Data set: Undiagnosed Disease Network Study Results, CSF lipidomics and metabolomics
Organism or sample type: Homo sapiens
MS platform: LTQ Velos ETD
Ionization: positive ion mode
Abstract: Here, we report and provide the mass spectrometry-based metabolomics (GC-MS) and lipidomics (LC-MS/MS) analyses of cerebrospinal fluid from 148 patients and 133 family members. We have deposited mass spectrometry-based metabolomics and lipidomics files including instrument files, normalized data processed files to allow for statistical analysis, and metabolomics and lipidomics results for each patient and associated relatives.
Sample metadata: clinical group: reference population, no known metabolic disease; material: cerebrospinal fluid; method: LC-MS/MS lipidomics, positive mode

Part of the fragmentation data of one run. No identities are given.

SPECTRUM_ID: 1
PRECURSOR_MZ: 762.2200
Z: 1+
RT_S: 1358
149.0451 999
221.0848 528
225.0434 377
281.0516 794
282.0523 599
283.0490 847
299.0621 508
300.0626 391
301.0596 505
342.0188 364
343.0162 648
357.0685 397
361.0268 448
417.0350 471
$$$$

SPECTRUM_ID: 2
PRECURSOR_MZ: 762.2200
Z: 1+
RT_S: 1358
281.0539 750
282.0573 582
283.0546 931
284.0323 281
343.0408 179
357.1079 197
430.1309 286
431.1029 694
432.1177 369
433.0958 305
504.1721 453
505.1550 999
506.1415 931
507.1328 866
$$$$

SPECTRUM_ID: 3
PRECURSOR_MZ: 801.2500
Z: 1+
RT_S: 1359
184.0739 999
185.0729 240
186.0022 29
548.6635 46
741.5953 30
782.7352 246
783.8038 121
785.2416 21
$$$$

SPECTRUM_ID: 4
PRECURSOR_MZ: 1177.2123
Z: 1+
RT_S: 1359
893.2056 46
953.0184 91
967.1449 148
1040.3512 143
1041.0980 635
1055.1897 204
1069.9327 44
1071.1183 94
1127.8805 84
1129.0861 831
1142.4845 182
1143.1133 999
1145.2266 156
1161.0076 384
$$$$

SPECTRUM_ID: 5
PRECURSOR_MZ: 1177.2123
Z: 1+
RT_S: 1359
952.0991 45
965.1539 25
966.1444 59
1039.3531 49
1040.1599 384
1054.0804 55
1069.1455 25
1070.2256 84
1127.3802 80
1128.1639 444
1142.0861 999
1144.1849 91
1158.4845 24
1160.0095 149
$$$$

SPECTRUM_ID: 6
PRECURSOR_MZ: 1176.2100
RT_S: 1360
891.1626 26
950.9679 50
965.1406 157
1039.0896 678
1053.1115 149
1055.2844 35
1069.1692 105
1127.1824 800
1140.3503 157
1141.2550 999
1143.2194 154
1158.5580 61
1159.3586 95
$$$$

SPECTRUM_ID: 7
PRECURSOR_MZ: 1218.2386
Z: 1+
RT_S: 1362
573.2892 999
597.2187 598
624.2653 416
897.7666 362
910.2997 468
911.7509 284
1068.9192 752
1114.6486 349
1133.0417 482
1133.8203 392
1157.5280 771
1158.8053 704
1180.1382 305
1181.6813 497
$$$$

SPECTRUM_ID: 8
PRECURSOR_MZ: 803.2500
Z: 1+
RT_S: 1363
184.0456 999
185.0224 297
186.0781 77
357.2801 151
370.3868 71
414.4040 72
565.4408 68
662.5849 64
679.7157 223
757.5359 72
759.6745 586
760.7317 470
784.8958 207
785.8006 281
$$$$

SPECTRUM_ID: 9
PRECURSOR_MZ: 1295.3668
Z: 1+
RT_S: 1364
281.1611 122
355.0338 190
355.9816 84
371.1834 111
429.0729 294
430.0563 88
431.1974 135
503.1259 186
504.0596 139
801.3659 93
1258.7812 81
1259.6223 98
1260.4231 410
1261.3561 999
$$$$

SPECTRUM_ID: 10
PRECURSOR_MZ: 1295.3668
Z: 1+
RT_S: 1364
281.1330 69
341.0789 74
355.1215 291
356.1742 97
429.1247 335
430.1346 77
445.1479 95
503.3212 137
504.2059 204
519.1462 56
799.3817 48
1258.8313 170
1260.2505 999
1277.4531 57
$$$$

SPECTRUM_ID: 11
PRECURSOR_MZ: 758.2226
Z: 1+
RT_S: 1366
147.0660 180
149.0451 546
221.0847 468
225.0433 233
239.0953 118
281.0517 999
285.0103 111
299.0621 578
341.0184 679
344.9769 137
355.0704 412
359.0292 449
415.0375 529
429.0893 163
$$$$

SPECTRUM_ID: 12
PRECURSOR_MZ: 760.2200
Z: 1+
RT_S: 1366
149.0450 851
184.0738 786
221.0848 544
225.0430 406
281.0514 999
282.0520 343
283.0493 433
299.0620 584
301.0589 315
341.0179 477
342.0185 313
343.0163 490
359.0298 412
417.0348 357
$$$$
